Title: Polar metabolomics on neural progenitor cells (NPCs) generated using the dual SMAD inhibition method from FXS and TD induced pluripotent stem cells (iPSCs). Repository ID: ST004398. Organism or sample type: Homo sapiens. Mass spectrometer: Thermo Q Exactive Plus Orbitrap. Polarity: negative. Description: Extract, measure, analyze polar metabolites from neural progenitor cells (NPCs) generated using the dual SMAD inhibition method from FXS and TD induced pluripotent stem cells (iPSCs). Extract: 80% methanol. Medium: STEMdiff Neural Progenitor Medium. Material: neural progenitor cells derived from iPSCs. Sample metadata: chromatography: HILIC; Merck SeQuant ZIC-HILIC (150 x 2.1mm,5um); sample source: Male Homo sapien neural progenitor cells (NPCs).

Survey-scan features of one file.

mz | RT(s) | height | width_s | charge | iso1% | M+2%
243.064 | 840 | 1.3e5 | 6 | - | - | -
233.104 | 840 | 1.3e5 | 13 | - | - | -
270.111 | 840 | 1.3e5 | 20 | - | - | -
247.084 | 840 | 1.3e5 | 9 | - | - | -
253.121 | 840 | 1.3e5 | 6 | - | - | -
284.127 | 840 | 1.2e5 | 4 | - | - | -
236.079 | 840 | 1.2e5 | 15 | - | - | -
83.012 | 840 | 1.2e5 | 14 | - | - | -
233.068 | 840 | 1.2e5 | 19 | - | - | -
254.069 | 840 | 1.2e5 | 4 | - | - | -
231.064 | 840 | 1.2e5 | 4 | - | - | -
270.100 | 840 | 1.2e5 | 6 | - | - | -
169.061 | 840 | 1.1e5 | 13 | - | - | -
280.096 | 840 | 1.1e5 | 21 | - | - | -
260.116 | 840 | 1.1e5 | 7 | - | - | -
236.094 | 840 | 1.1e5 | 4 | - | - | -
256.095 | 840 | 1.2e5 | 33 | - | - | -
264.101 | 840 | 1.1e5 | 37 | - | - | -
176.941 | 841 | 2.7e5 | 140 | - | - | -
117.020 | 844 | 4.1e5 | 6 | - | - | -
138.066 | 850 | 1.1e6 | 33 | - | - | -
137.046 | 850 | 6.4e5 | 14 | - | - | -
84.019 | 850 | 5.9e5 | 14 | - | - | -
97.003 | 850 | 4.2e5 | 16 | - | - | -
168.041 | 850 | 3.6e5 | 16 | - | - | -
76.987 | 850 | 3.3e5 | 13 | - | - | -
79.029 | 850 | 3.0e5 | 16 | - | - | -
181.072 | 850 | 2.6e5 | 16 | - | - | -
136.014 | 850 | 2.6e5 | 35 | - | - | -
119.035 | 850 | 2.6e5 | 16 | - | - | -
209.067 | 850 | 2.2e5 | 9 | - | - | -
163.069 | 850 | 1.4e5 | 9 | - | - | -
93.027 | 850 | 1.4e5 | 7 | - | - | -
162.041 | 850 | 1.4e5 | 14 | - | - | -
192.052 | 850 | 1.3e5 | 6 | - | - | -
188.939 | 850 | 1.1e5 | 17 | - | - | -
117.020 | 851 | 5.9e5 | 9 | - | - | -
121.003 | 851 | 1.7e5 | 9 | - | - | -
186.041 | 851 | 1.5e5 | 9 | - | - | -
192.041 | 851 | 1.4e5 | 9 | - | - | -
